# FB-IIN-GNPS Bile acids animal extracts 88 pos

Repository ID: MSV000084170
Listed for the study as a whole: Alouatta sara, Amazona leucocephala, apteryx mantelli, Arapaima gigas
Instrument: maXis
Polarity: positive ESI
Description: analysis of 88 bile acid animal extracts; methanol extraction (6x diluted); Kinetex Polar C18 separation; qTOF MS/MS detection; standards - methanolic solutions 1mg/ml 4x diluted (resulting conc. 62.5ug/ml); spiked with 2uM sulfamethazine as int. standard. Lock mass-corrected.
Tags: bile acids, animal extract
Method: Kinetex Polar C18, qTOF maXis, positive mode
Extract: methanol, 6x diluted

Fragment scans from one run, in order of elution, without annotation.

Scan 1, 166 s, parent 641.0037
- over 30%: 602.0236
- 10 to 30%: 288.1635	603.0400	622.0285
- up to 10%: 175.9918	209.9682	390.0099	419.7382	582.0323

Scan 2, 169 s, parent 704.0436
- over 30%: 644.0084
- 10 to 30%: 602.0232	645.0189
- up to 10%: 279.9929	287.0218	538.0195

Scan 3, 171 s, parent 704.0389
- over 30%: 644.0084
- 10 to 30%: 602.0178	622.0323	645.0074
- up to 10%: 139.0693	354.1756	461.7893	462.1038	603.0412

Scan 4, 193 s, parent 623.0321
- over 30%: 477.9889	540.0058	558.0175	623.0323
- 10 to 30%: 331.9532	393.9708	413.9760	415.9734	455.9876	475.9935
- up to 10%: 289.9418	291.9392	349.9666	351.9609	353.9579	395.9661	457.9856	478.9870	541.0092	559.0186

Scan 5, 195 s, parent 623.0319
- over 30%: 477.9890	540.0061	558.0169	623.0313
- 10 to 30%: 393.9709	413.9774	415.9723	455.9881	475.9927	541.0091
- up to 10%: 289.9449	331.9535	333.9485	351.9586	353.9560	373.9637	395.9653	457.9831	478.9896	559.0215

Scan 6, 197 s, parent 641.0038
- over 30%: 602.0256
- 10 to 30%: 582.0143	603.0219
- up to 10%: 187.1461	432.1311	540.0088	562.0254	583.0314	622.1826

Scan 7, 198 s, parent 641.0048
- over 30%: 602.0193
- 10 to 30%: 435.9986	603.0095
- up to 10%: 151.9772	283.0859	521.9855	540.0182

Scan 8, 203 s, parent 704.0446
- over 30%: 644.0095
- 10 to 30%: 602.0231	645.0164	701.3939
- up to 10%: 326.8566	603.0213	685.9780	702.3923

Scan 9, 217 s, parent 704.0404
- over 30%: 644.0110
- 10 to 30%: 602.0214
- up to 10%: 298.8936	603.0262	644.9976	701.2760

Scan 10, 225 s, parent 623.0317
- over 30%: 477.9892	540.0061	558.0173	623.0321
- 10 to 30%: 331.9529	393.9703	413.9760	415.9717	455.9879	475.9926
- up to 10%: 269.9366	287.9480	289.9442	290.9275	291.9397	333.9500	351.9615	353.9571	373.9655	457.9828	478.9888	541.0084

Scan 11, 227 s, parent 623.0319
- over 30%: 477.9891	540.0066	558.0168	623.0321
- 10 to 30%: 331.9536	393.9713	413.9766	415.9734	455.9880	475.9935	541.0079
- up to 10%: 269.9378	287.9476	289.9429	290.9278	291.9369	329.9611	333.9494	351.9607	353.9553	457.9842	478.9868

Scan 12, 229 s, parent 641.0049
- over 30%: 602.0212
- 10 to 30%: 603.0218
- up to 10%: 521.0133	542.2581	586.2278	604.0497

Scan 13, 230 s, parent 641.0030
- over 30%: 602.0186	603.0373
- 10 to 30%: 377.0309	542.0156	568.2336	582.0206	622.0410

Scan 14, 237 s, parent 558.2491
- over 30%: 558.2490
- up to 10%: 150.0004	255.2088	264.9238	347.2658	556.2347

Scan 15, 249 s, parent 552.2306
- over 30%: 552.2302
- up to 10%: 164.0284	204.9757	212.1587	271.1754	281.2210	411.2460	534.2347	536.2550	537.2648

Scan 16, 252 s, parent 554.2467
- over 30%: 554.2463
- 10 to 30%: 536.2377
- up to 10%: 95.0877	148.0060	163.9801	184.0728	197.1362	208.0676	227.1540	337.2532	338.2546	430.2405	462.2650	484.2548	485.2561	500.2140	516.1794	518.2231	519.2212	520.2684	537.2432	538.2396

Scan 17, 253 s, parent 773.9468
- over 30%: 462.2665	480.2778
- 10 to 30%: 337.2528	463.2715	481.2827	498.2883
- up to 10%: 126.0220	208.0633	227.1436	319.2430	338.2544	352.1579	464.2696	465.2679	482.2769	499.2901	500.2880	516.2975	517.3062	518.2992

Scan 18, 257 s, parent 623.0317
- over 30%: 477.9911	540.0074	558.0192	623.0331
- 10 to 30%: 393.9702	413.9773	415.9743	455.9893	475.9940	541.0103
- up to 10%: 289.9442	331.9535	351.9608	373.9665	457.9836	478.9869

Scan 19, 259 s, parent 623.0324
- over 30%: 477.9891	540.0052	558.0162	623.0308
- 10 to 30%: 331.9541	393.9703	413.9767	415.9735	455.9869	475.9929	541.0060
- up to 10%: 287.9479	289.9440	329.9603	351.9587	353.9551	373.9637	457.9832	478.9906

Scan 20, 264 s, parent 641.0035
- over 30%: 602.0210
- 10 to 30%: 233.1594	270.1390	603.0305	622.0270

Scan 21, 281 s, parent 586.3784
- over 30%: 488.4083	489.4146
- 10 to 30%: 104.0700
- up to 10%: 161.1346	175.1479	201.1649	203.1771	257.2248	285.2583	367.3303	414.3631	453.2422	454.2480	471.2609	472.2658	490.4163	506.4211	551.2115	558.0142	569.2257	571.2608	586.3713

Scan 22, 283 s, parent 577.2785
- over 30%: 577.2785
- 10 to 30%: 142.9389
- up to 10%: 126.0045	132.1004	135.1159	184.0801	213.1242	213.1639	277.1858	381.3141	453.2478	457.1804	457.3312	459.3389	521.3205	557.2620	571.2730	573.2378	575.2585

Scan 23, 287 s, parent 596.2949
- over 30%: 596.2908
- up to 10%: 126.9599	161.0930	161.1338	219.1121	439.2830	527.2961	557.2386	573.2383	574.2415	578.2811	579.2731

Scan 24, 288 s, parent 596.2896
- over 30%: 596.2928
- up to 10%: 99.9841	253.9506	296.0463	327.1327	542.2582	555.2234	555.2933	573.2573	578.2906	579.2842	580.2897

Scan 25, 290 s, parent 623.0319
- over 30%: 477.9895	540.0065	558.0175	623.0327
- 10 to 30%: 331.9544	393.9710	413.9779	415.9724	455.9880	475.9935	541.0097
- up to 10%: 269.9380	287.9450	289.9431	291.9387	333.9474	351.9593	353.9547	395.9688	457.9850	478.9874	559.0186

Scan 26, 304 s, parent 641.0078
- over 30%: 167.0222	413.0738	477.9850	602.0339

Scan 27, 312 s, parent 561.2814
- over 30%: 142.9399	561.2834
- 10 to 30%: 526.2953
- up to 10%: 101.0751	146.1084	160.9467	255.0285	257.0756	483.3680	506.3166	527.2811	528.3094

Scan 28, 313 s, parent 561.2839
- over 30%: 142.9378	561.2808
- up to 10%: 144.9310	145.1054	157.0923	159.1196	160.1304	160.9552	173.1196	199.1513	201.1690	253.1399	271.2347	365.3239	383.3244	441.3304	541.2645

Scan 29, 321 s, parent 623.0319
- over 30%: 477.9891	540.0059	623.0312
- 10 to 30%: 393.9707	413.9762	415.9733	455.9864	475.9930	558.0161
- up to 10%: 287.9470	289.9420	329.9598	331.9549	351.9588	353.9554	395.9664	457.9835	478.9883	541.0083	559.0176

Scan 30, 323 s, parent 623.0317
- over 30%: 477.9890	540.0054	558.0153	623.0314
- 10 to 30%: 331.9544	393.9706	413.9773	415.9719	455.9880	475.9929	541.0076
- up to 10%: 269.9365	289.9432	290.9266	333.9490	351.9605	353.9557	373.9679	457.9838	478.9913

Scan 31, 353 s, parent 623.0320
- over 30%: 477.9905	540.0059	558.0154	623.0319
- 10 to 30%: 331.9522	393.9713	413.9769	415.9730	455.9874	475.9937	541.0091
- up to 10%: 289.9434	291.9395	351.9606	353.9545	457.9834	478.9829

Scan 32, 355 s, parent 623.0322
- over 30%: 477.9907	540.0070	558.0181	623.0323
- 10 to 30%: 331.9542	393.9712	413.9790	415.9734	455.9880	475.9949	541.0096
- up to 10%: 289.9427	290.9302	291.9402	329.9589	333.9470	351.9599	353.9566	395.9658	457.9852	478.9892	559.0226

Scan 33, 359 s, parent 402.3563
- over 30%: 283.2628
- 10 to 30%: 133.9704	284.2671
- up to 10%: 97.9982	98.9650	147.0288	151.9766	213.1077	254.9220	313.3072	331.9481	353.9618	402.3612

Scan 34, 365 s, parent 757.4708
- over 30%: 757.4693
- up to 10%: 178.1174	184.0689	265.1718	412.8024	638.3708	644.0056

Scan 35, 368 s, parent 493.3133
- over 30%: 493.3134
- 10 to 30%: 184.0747
- up to 10%: 211.1529	306.1953	491.1212

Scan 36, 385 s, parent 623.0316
- over 30%: 477.9892	540.0066	623.0317
- 10 to 30%: 331.9532	393.9702	413.9766	415.9713	455.9871	475.9942	541.0086	558.0162
- up to 10%: 289.9440	290.9277	329.9591	351.9595	353.9551	373.9640	395.9653	457.9842	478.9867	559.0233

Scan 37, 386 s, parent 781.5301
- over 30%: 781.5297
- up to 10%: 184.0698

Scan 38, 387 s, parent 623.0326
- over 30%: 477.9904	540.0070	623.0323
- 10 to 30%: 331.9535	393.9707	413.9779	415.9730	455.9890	475.9944	541.0095	558.0157
- up to 10%: 125.9918	287.9463	289.9427	329.9591	333.9507	351.9602	352.9441	353.9546	373.9667	457.9818	478.9915

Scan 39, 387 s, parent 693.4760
- over 30%: 693.4761
- up to 10%: 133.0858	134.0872	184.0731	445.2454

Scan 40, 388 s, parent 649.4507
- over 30%: 649.4491
- up to 10%: 133.0872	476.2963

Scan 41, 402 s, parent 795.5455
- over 30%: 795.5440
- up to 10%: 175.0978	184.0728	602.0276	622.0494	729.9254	791.6014

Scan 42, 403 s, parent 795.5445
- over 30%: 795.5443
- up to 10%: 134.0935	177.1185	184.0725	237.0118	283.1672	540.0185	713.9017	729.9291	749.9539

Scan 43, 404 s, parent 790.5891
- over 30%: 133.0862	184.0736
- 10 to 30%: 177.1114	591.3626
- up to 10%: 184.1144	185.0788	203.0262	265.1607	384.1663	592.3837	644.0445	644.5135

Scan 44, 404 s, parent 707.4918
- over 30%: 707.4921
- up to 10%: 133.0885	184.0729	644.0140

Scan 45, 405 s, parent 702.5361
- over 30%: 184.0728
- 10 to 30%: 133.0862	177.1105	503.3058	644.0098
- up to 10%: 116.0711	125.0032	131.0748	175.0985	221.1403	239.1561	531.2630	532.2589	702.5330

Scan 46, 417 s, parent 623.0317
- over 30%: 477.9879	540.0057	558.0169	623.0320
- 10 to 30%: 331.9529	393.9687	413.9777	415.9717	455.9858	475.9930	541.0068
- up to 10%: 245.9365	289.9431	291.9366	333.9474	351.9601	353.9569	373.9660	395.9656	416.9698	457.9826	478.9899

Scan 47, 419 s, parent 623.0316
- over 30%: 477.9897	540.0065	558.0170	623.0328
- 10 to 30%: 331.9537	393.9703	413.9775	415.9736	455.9884	475.9926	541.0096
- up to 10%: 269.9384	289.9444	290.9280	291.9366	351.9609	353.9567	373.9666	457.9811	478.9895	559.0222

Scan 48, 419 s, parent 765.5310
- over 30%: 765.5303
- 10 to 30%: 184.0728
- up to 10%: 133.0848	167.1006	185.0802	200.0295

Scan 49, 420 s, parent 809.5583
- over 30%: 184.0735	809.5547
- up to 10%: 125.0032	133.0882	135.1044	185.0733	341.2804	359.2910	627.5330	806.5371

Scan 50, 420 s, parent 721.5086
- over 30%: 721.5054
- up to 10%: 97.1023	167.0731	184.0739	184.1315	185.0752	485.1844	536.4050

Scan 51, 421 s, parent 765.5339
- over 30%: 765.5331
- 10 to 30%: 184.0740
- up to 10%: 106.0847	177.1142	178.0630	185.0739	186.0795	355.2690	584.5420

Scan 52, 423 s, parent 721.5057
- over 30%: 721.5080
- 10 to 30%: 184.0748
- up to 10%: 134.0931	135.0881	147.0908	185.0726	282.0199	330.1924	389.2242	393.2338	393.2695	718.4291

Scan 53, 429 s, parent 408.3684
- over 30%: 184.0732	195.1217	264.2690
- 10 to 30%: 151.0986
- up to 10%: 109.1001	121.1043	126.0905	133.0873	177.1129	265.2771

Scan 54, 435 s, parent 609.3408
- over 30%: 609.3402
- 10 to 30%: 184.0748
- up to 10%: 213.1212	224.8755	240.1020	322.2393	401.1394

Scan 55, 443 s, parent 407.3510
- over 30%: 184.0728	264.2675
- 10 to 30%: 265.2755
- up to 10%: 124.9994	135.1153	185.0785	186.0850	405.2953	405.3529

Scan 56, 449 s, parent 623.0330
- over 30%: 477.9878	540.0051	623.0308
- 10 to 30%: 393.9695	413.9776	415.9708	455.9859	475.9933	541.0061	558.0154
- up to 10%: 269.9370	287.9489	289.9427	290.9251	292.9228	331.9519	333.9494	351.9597	353.9529	457.9828	478.9896	559.0148

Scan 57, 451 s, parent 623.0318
- over 30%: 477.9898	540.0071	558.0182	623.0320
- 10 to 30%: 331.9537	393.9714	413.9777	415.9743	455.9872	475.9934	541.0125
- up to 10%: 269.9379	289.9460	290.9268	291.9382	333.9482	349.9669	351.9589	353.9539	373.9650	395.9663	457.9813

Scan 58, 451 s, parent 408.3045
- over 30%: 184.0735	264.2708
- 10 to 30%: 125.0032	250.1802
- up to 10%: 104.1080	108.0424	135.1207	154.1287	178.1158	206.1584	221.1756	265.2749	266.1711	267.2916

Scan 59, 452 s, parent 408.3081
- over 30%: 184.0735
- 10 to 30%: 250.1768	264.2676
- up to 10%: 95.0904	111.1179	125.0014	136.0680	178.1197	185.0765	192.1371	206.1470	265.2734	266.1732	271.0782	339.2200	390.2754

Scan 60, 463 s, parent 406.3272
- over 30%: 184.0742	264.2717
- 10 to 30%: 265.2726
- up to 10%: 124.9993	185.0796	223.2356	247.2420	250.1862
